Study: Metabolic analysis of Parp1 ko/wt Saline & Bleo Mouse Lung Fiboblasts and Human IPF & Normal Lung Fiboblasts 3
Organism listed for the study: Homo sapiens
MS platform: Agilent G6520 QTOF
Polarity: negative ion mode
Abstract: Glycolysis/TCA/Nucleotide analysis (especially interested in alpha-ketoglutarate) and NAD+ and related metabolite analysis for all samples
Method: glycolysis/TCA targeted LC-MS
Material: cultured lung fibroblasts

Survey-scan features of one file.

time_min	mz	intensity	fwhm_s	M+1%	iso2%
21.24	329.918	6.5e2	13	-	-
21.24	198.955	5.8e2	66	-	-
21.26	171.138	6.4e2	9	-	-
21.28	1005.962	7.2e2	8	-	-
21.28	255.821	4.9e2	24	-	-
21.28	439.871	4.6e2	17	-	-
21.29	314.907	8.8e2	10	-	-
21.29	364.886	7.7e2	15	-	-
21.29	978.982	5.7e2	8	-	-
21.31	503.271	4.9e2	22	-	-
21.31	383.048	4.8e2	6	-	-
21.33	193.052	8.5e2	22	-	-
21.34	235.180	6.4e2	46	-	-
21.34	152.933	5.6e2	10	-	-
21.34	305.019	5.2e2	15	-	-
21.36	276.930	7.5e2	22	-	-
21.38	311.910	1.1e3	94	-	-
21.38	208.070	6.0e2	37	-	-
21.38	248.041	5.0e2	17	-	-
21.41	249.034	1.0e3	34	-	-
21.41	332.914	1.0e3	36	-	-
21.43	982.408	6.9e2	16	-	-
21.43	981.784	5.7e2	9	-	-
21.43	301.010	5.6e2	6	-	-
21.44	364.890	6.8e2	14	-	-
21.44	171.138	6.0e2	6	-	-
21.44	211.930	5.6e2	25	-	-
21.46	223.020	5.6e2	16	-	-
21.48	261.057	1.1e3	22	-	-
21.49	184.985	8.4e2	26	-	-
21.49	440.872	7.9e2	17	-	-
21.49	329.922	6.0e2	19	-	-
21.49	130.085	5.0e2	8	-	-
21.51	287.911	9.2e2	47	-	-
21.51	241.217	5.4e2	4	-	-
21.51	129.091	5.0e2	5	-	-
21.53	310.900	9.4e2	7	-	-
21.53	115.076	7.9e2	20	-	-
21.53	196.901	5.6e2	13	-	-
21.54	176.980	4.9e2	9	-	-
21.56	984.001	1.1e3	20	-	-
21.56	191.020	1.0e3	9	-	-
21.56	134.892	8.1e2	25	-	-
21.56	176.042	7.8e2	20	-	-
21.56	116.968	7.4e2	9	-	-
21.56	269.248	5.0e2	11	-	-
21.58	337.898	9.9e2	49	-	-
21.58	209.069	5.1e2	24	-	-
21.58	1007.998	5.0e2	9	-	-
21.58	274.880	4.7e2	13	-	-
21.59	219.842	5.0e2	12	-	-
21.61	255.826	4.8e2	14	-	-
21.63	364.884	7.8e2	10	-	-
21.64	214.914	6.4e2	20	-	-
21.64	121.032	6.1e2	23	-	-
21.66	440.872	9.0e2	7	-	-
21.66	470.253	5.4e2	27	-	-
21.66	306.071	5.1e2	5	-	-
21.66	808.115	4.7e2	5	-	-
21.66	257.815	4.7e2	5	-	-
21.68	197.040	1.1e3	47	-	-
21.69	299.000	5.6e2	6	-	-
21.71	176.046	8.0e2	20	-	-
21.71	940.003	4.8e2	26	-	-
21.73	338.983	7.2e2	9	-	-
21.74	335.899	8.5e2	18	-	-
21.74	380.906	7.9e2	29	-	-
21.74	241.219	4.9e2	17	-	-
21.76	260.917	7.3e2	44	-	-
21.76	294.991	4.8e2	28	-	-
21.78	156.944	9.0e2	84	-	-
21.78	439.873	5.5e2	20	-	-
21.78	1034.988	5.3e2	48	-	-
21.78	1177.235	5.1e2	43	-	-
21.78	1010.019	4.9e2	33	-	-
21.79	176.042	8.6e2	9	-	-
21.79	176.984	5.8e2	14	-	-
21.81	285.100	9.2e2	13	-	-
21.81	310.900	7.6e2	90	-	-
21.81	709.941	4.6e2	28	-	-
21.83	501.260	6.1e2	11	-	-
21.83	196.902	5.2e2	52	-	-
21.83	518.847	4.8e2	7	-	-
21.84	984.012	1.0e3	24	-	-
21.84	116.969	9.8e2	18	-	-
21.84	856.978	9.1e2	88	-	-
21.84	284.265	8.8e2	70	-	-
21.84	276.931	8.6e2	55	-	-
21.84	306.076	5.3e2	21	-	-
21.86	134.895	8.6e2	8	-	-
21.86	211.930	5.6e2	17	-	-
21.87	171.134	8.8e2	9	-	-
21.89	364.889	5.8e2	13	-	-
21.91	301.007	7.6e2	11	-	-
21.91	978.976	7.1e2	60	-	-
21.91	331.915	7.0e2	22	-	-
21.92	186.971	6.2e2	16	-	-
21.92	338.900	6.0e2	20	-	-
21.94	255.822	5.0e2	22	-	-
21.96	184.984	4.9e2	20	-	-
21.97	1007.999	5.3e2	11	-	-
21.99	241.216	5.7e2	24	-	-
22.02	982.385	6.2e2	18	-	-
22.02	143.104	5.3e2	18	-	-
22.02	219.845	4.6e2	14	-	-
22.04	256.235	9.3e2	17	-	-
22.04	130.087	4.7e2	31	-	-
22.06	338.896	8.5e2	45	-	-
22.06	214.911	4.6e2	9	-	-
22.07	171.137	6.5e2	36	-	-
22.07	273.881	5.3e2	13	-	-
22.07	470.255	4.7e2	5	-	-
22.09	115.076	7.1e2	47	-	-
22.11	260.919	8.5e2	23	-	-
22.11	285.098	8.1e2	15	-	-
22.11	489.286	4.7e2	4	-	-
22.11	325.015	4.6e2	12	-	-
22.12	152.934	6.7e2	27	-	-
22.14	335.901	9.6e2	21	-	-
22.16	143.108	5.1e2	17	-	-
22.16	290.897	5.1e2	9	-	-
22.16	433.291	4.8e2	27	-	-
22.17	1010.021	4.9e2	9	-	-
22.19	364.888	8.0e2	50	-	-
22.19	329.917	5.6e2	7	-	-
22.19	186.974	5.5e2	7	-	-
22.21	208.068	5.8e2	8	-	-
22.22	338.990	7.0e2	11	-	-
22.24	285.095	1.1e3	7	-	-
22.24	984.008	9.9e2	15	-	-
22.24	257.817	5.9e2	43	-	-
22.24	978.971	5.1e2	9	-	-
22.27	156.946	9.4e2	30	-	-
22.27	1063.021	8.4e2	89	-	-
22.27	241.214	4.9e2	9	-	-
22.29	281.244	5.1e2	10	-	-
22.29	414.873	4.6e2	17	-	-
22.31	193.053	6.8e2	49	-	-
22.31	177.038	5.0e2	24	-	-
22.31	173.075	4.8e2	15	-	-
22.34	285.100	8.4e2	14	-	-
22.34	299.008	5.1e2	17	-	-
22.36	157.122	9.6e2	46	-	-
22.36	130.086	4.9e2	29	-	-
22.37	119.136	1.0e3	16	-	-
22.37	1080.007	6.7e2	41	-	-
22.37	152.937	4.7e2	8	-	-
22.39	235.180	5.4e2	53	-	-
22.41	1010.018	5.0e2	35	-	-
22.41	211.932	5.0e2	21	-	-
22.42	248.971	1.1e3	39	-	-
22.44	487.283	9.0e2	30	-	-
22.44	338.987	8.1e2	21	-	-
22.44	209.069	7.1e2	10	-	-
22.44	193.052	5.8e2	10	-	-
22.47	350.859	5.3e2	17	-	-
22.49	331.918	9.6e2	64	-	-
22.50	335.899	1.1e3	57	-	-
22.50	256.233	8.6e2	11	-	-
22.50	214.911	5.0e2	8	-	-
22.52	260.917	8.8e2	17	-	-
22.54	287.911	9.6e2	59	-	-
22.54	121.029	6.2e2	7	-	-
22.54	227.198	5.4e2	8	-	-
22.54	211.928	4.9e2	7	-	-
22.54	940.000	4.7e2	60	-	-
22.55	285.097	1.0e3	31	-	-
22.55	198.955	4.9e2	24	-	-
22.59	489.281	5.2e2	38	-	-
22.60	337.897	1.1e3	83	-	-
22.60	197.037	6.8e2	8	-	-
22.60	958.228	6.4e2	11	-	-
22.60	152.938	5.9e2	11	-	-
22.62	191.019	9.9e2	68	-	-
22.62	581.956	8.0e2	76	-	-
22.62	1034.990	6.4e2	42	-	-
22.62	211.930	6.2e2	5	-	-
22.62	241.215	5.3e2	33	-	-
22.62	1007.981	5.2e2	11	-	-
22.64	1063.016	7.2e2	7	-	-
22.64	274.880	5.6e2	89	-	-
22.64	439.874	4.8e2	30	-	-
22.64	709.937	4.8e2	41	-	-
22.65	909.056	6.0e2	40	-	-
22.67	338.897	5.7e2	5	-	-
22.67	534.806	5.4e2	21	-	-
22.70	171.137	5.4e2	21	-	-
22.72	380.903	8.2e2	57	-	-
22.72	378.988	6.9e2	30	-	-
22.72	397.865	5.3e2	38	-	-
22.74	958.245	7.1e2	20	-	-
22.75	338.998	5.1e2	21	-	-
22.75	603.957	4.6e2	12	-	-
22.77	543.958	9.7e2	19	-	-
22.77	156.943	7.5e2	8	-	-
22.77	197.040	7.4e2	16	-	-
22.77	152.936	6.5e2	17	-	-
22.77	274.876	5.8e2	7	-	-
22.79	372.969	9.3e2	8	-	-
22.79	193.055	6.2e2	8	-	-
22.79	134.894	6.1e2	23	-	-
22.80	143.108	8.2e2	13	-	-
22.80	284.267	6.9e2	30	-	-
22.80	121.031	5.9e2	11	-	-
22.80	196.903	5.7e2	21	-	-
22.80	523.983	5.3e2	7	-	-
22.82	208.070	8.2e2	68	-	-
22.82	176.982	5.8e2	22	-	-
22.82	489.273	5.2e2	6	-	-
22.84	116.968	8.5e2	67	-	-
22.84	1080.002	5.8e2	19	-	-
22.85	1063.020	8.8e2	32	-	-
22.85	882.022	6.1e2	95	-	-
22.85	505.992	5.2e2	17	-	-
22.85	728.994	4.8e2	72	-	-
22.87	329.921	9.3e2	55	-	-
22.87	192.955	6.1e2	11	-	-
22.90	299.003	6.5e2	24	-	-
22.92	276.931	1.0e3	24	-	-
22.92	338.894	9.7e2	27	-	-
22.94	440.871	1.0e3	64	-	-
22.94	518.848	5.0e2	38	-	-
22.95	197.039	6.2e2	14	-	-
22.97	214.913	7.2e2	38	-	-
22.97	193.053	6.8e2	16	-	-
22.99	364.887	8.4e2	22	-	-
22.99	177.038	5.8e2	14	-	-
22.99	186.969	5.5e2	10	-	-
22.99	395.869	5.4e2	12	-	-
23.00	379.905	5.7e2	16	-	-
23.02	198.954	6.6e2	27	-	-
23.02	173.077	5.1e2	16	-	-
23.03	318.887	5.4e2	11	-	-
23.05	260.918	9.6e2	39	-	-
23.05	978.977	7.0e2	61	-	-
23.05	968.995	4.8e2	10	-	-
23.07	1034.985	5.7e2	12	-	-
23.07	263.047	5.7e2	8	-	-
23.08	331.914	9.6e2	5	-	-
23.10	211.932	6.1e2	21	-	-
23.12	378.990	4.8e2	68	-	-
23.13	487.281	6.8e2	10	-	-
23.13	439.875	6.0e2	46	-	-
23.13	209.062	5.2e2	19	-	-
23.15	285.095	9.6e2	11	-	-
23.15	1010.022	5.9e2	49	-	-
23.18	152.936	5.4e2	5	-	-
23.18	958.344	5.0e2	7	-	-
23.22	285.048	4.8e2	6	-	-
23.22	176.985	4.6e2	12	-	-
23.23	209.933	1.1e3	43	-	-
23.23	310.898	5.9e2	9	-	-
23.25	338.896	8.5e2	20	-	-
23.25	395.863	5.8e2	17	-	-
23.28	487.291	6.9e2	4	-	-
23.28	1007.992	5.7e2	48	-	-
23.28	197.041	5.3e2	38	-	-
23.28	370.867	5.3e2	11	-	-
23.30	171.137	9.0e2	28	-	-
23.30	193.055	7.5e2	11	-	-
23.30	305.022	5.7e2	13	-	-
23.30	325.016	5.1e2	9	-	-
23.30	518.850	5.0e2	5	-	-
23.32	755.982	9.7e2	125	-	-
23.32	116.965	6.7e2	18	-	-
23.33	337.897	1.0e3	61	-	-
23.33	372.971	4.6e2	11	-	-
23.35	119.135	1.1e3	34	-	-
23.37	196.904	5.5e2	10	-	-
23.37	299.001	5.2e2	12	-	-
23.40	380.905	9.2e2	69	-	-
23.40	534.808	5.8e2	30	-	-
23.40	198.953	4.9e2	11	-	-
23.42	287.911	8.2e2	60	-	-
23.42	256.237	8.1e2	12	-	-
23.42	191.017	7.7e2	11	-	-
23.42	241.216	5.3e2	7	-	-
23.42	130.085	4.9e2	10	-	-
23.43	364.890	7.2e2	11	-	-
23.43	1177.238	4.7e2	26	-	-
23.45	115.075	6.6e2	56	-	-
23.47	143.106	5.7e2	69	-	-
23.47	441.869	5.1e2	27	-	-
23.48	310.900	9.3e2	17	-	-
23.50	171.135	6.0e2	8	-	-
23.52	285.095	1.0e3	9	-	-
23.52	338.893	8.1e2	5	-	-
23.52	518.847	5.6e2	65	-	-
23.53	856.980	8.3e2	32	-	-
23.53	728.994	5.4e2	53	-	-
23.53	969.007	5.1e2	21	-	-
23.55	157.124	8.1e2	29	-	-
23.57	299.006	6.0e2	30	-	-
23.58	191.020	6.4e2	11	-	-
23.58	248.041	6.0e2	7	-	-
23.61	337.899	9.7e2	8	-	-
23.61	338.899	9.0e2	8	-	-
23.61	192.958	5.7e2	24	-	-
23.61	211.932	5.1e2	18	-	-
23.63	191.016	7.1e2	7	-	-
23.66	364.887	6.6e2	14	-	-
23.66	257.818	6.2e2	18	-	-
23.66	152.935	5.7e2	24	-	-
23.68	156.945	1.1e3	36	-	-
23.68	186.974	8.2e2	42	-	-
23.68	487.287	7.9e2	23	-	-
23.68	281.244	4.8e2	11	-	-
23.70	1063.013	7.8e2	20	-	-
23.70	1080.009	7.6e2	138	-	-
23.70	439.872	5.1e2	21	-	-
23.71	173.076	6.1e2	80	-	-
23.71	171.136	4.8e2	14	-	-
23.73	414.870	4.7e2	29	-	-
23.75	176.046	9.2e2	6	-	-
23.75	196.903	5.8e2	20	-	-
23.76	143.109	5.3e2	11	-	-
23.80	116.969	9.2e2	24	-	-
23.80	398.860	6.3e2	12	-	-
23.81	909.058	5.2e2	19	-	-
23.81	198.955	5.0e2	23	-	-
23.83	534.808	6.2e2	41	-	-
23.85	310.900	9.3e2	14	-	-
23.85	281.247	6.0e2	20	-	-
23.85	121.030	5.1e2	21	-	-
23.85	255.821	4.6e2	10	-	-
23.86	285.097	9.4e2	11	-	-
23.86	693.975	6.9e2	19	-	-
23.86	214.914	6.6e2	10	-	-
23.86	364.891	5.1e2	10	-	-
23.86	379.913	5.0e2	10	-	-
23.88	364.886	7.3e2	28	-	-
23.88	186.971	4.7e2	12	-	-
23.90	338.895	9.0e2	30	-	-
23.93	248.969	5.4e2	8	-	-
23.93	275.935	4.8e2	7	-	-
23.95	194.904	1.0e3	7	-	-
23.96	134.893	5.8e2	21	-	-
23.96	143.106	5.7e2	35	-	-
23.96	152.934	5.4e2	16	-	-
23.96	305.022	5.3e2	16	-	-
23.96	968.996	4.9e2	13	-	-
23.96	709.940	4.7e2	49	-	-
23.98	214.911	8.5e2	32	-	-
23.98	208.068	6.2e2	18	-	-
23.98	299.002	5.4e2	18	-	-
24.00	198.953	6.4e2	5	-	-
24.01	157.122	9.7e2	41	-	-
24.03	171.138	6.2e2	15	-	-
24.05	194.908	8.3e2	7	-	-
24.06	337.895	1.1e3	35	-	-
24.10	474.840	8.9e2	90	-	-
24.10	257.822	4.6e2	14	-	-
24.11	331.915	7.8e2	20	-	-
24.11	138.932	5.6e2	11	-	-
24.13	256.235	9.2e2	35	-	-
24.13	310.895	6.3e2	10	-	-
24.13	191.018	6.2e2	29	-	-
24.15	379.908	5.4e2	30	-	-
24.16	285.099	1.1e3	95	-	-
24.16	214.915	5.1e2	8	-	-
24.18	177.039	6.7e2	12	-	-
24.18	287.912	6.6e2	7	-	-
24.18	439.871	5.9e2	6	-	-
24.18	281.249	5.5e2	8	-	-
24.18	198.956	4.7e2	8	-	-
24.18	209.063	4.6e2	9	-	-
24.21	263.055	5.2e2	10	-	-
24.24	191.021	7.2e2	17	-	-
24.26	311.908	9.9e2	29	-	-
24.26	380.906	6.4e2	8	-	-
24.26	299.006	6.1e2	15	-	-
24.26	130.087	5.1e2	9	-	-
24.28	198.952	5.9e2	8	-	-
24.28	274.881	4.7e2	10	-	-
24.31	281.246	5.4e2	16	-	-
24.34	211.931	5.5e2	29	-	-
24.34	939.999	5.0e2	24	-	-
24.36	285.101	9.4e2	6	-	-
24.36	152.937	6.4e2	16	-	-
24.38	982.312	6.9e2	8	-	-
24.38	1007.989	4.8e2	18	-	-
24.41	192.959	4.8e2	7	-	-
24.44	439.875	5.9e2	20	-	-
24.44	305.018	4.9e2	10	-	-
24.46	487.283	5.8e2	42	-	-
24.46	263.048	4.7e2	9	-	-
24.48	329.922	8.9e2	99	-	-
24.48	310.901	8.7e2	93	-	-
24.49	176.044	1.0e3	71	-	-
24.49	287.908	6.6e2	8	-	-
24.49	173.076	6.4e2	36	-	-
24.51	209.933	1.1e3	65	-	-
24.51	338.897	8.2e2	16	-	-
24.51	230.915	4.9e2	27	-	-
24.54	276.931	1.1e3	69	-	-
24.56	198.955	5.1e2	14	-	-
24.58	387.024	8.3e2	6	-	-
24.59	287.913	6.8e2	36	-	-
24.59	223.019	6.7e2	12	-	-
24.59	939.996	6.6e2	16	-	-
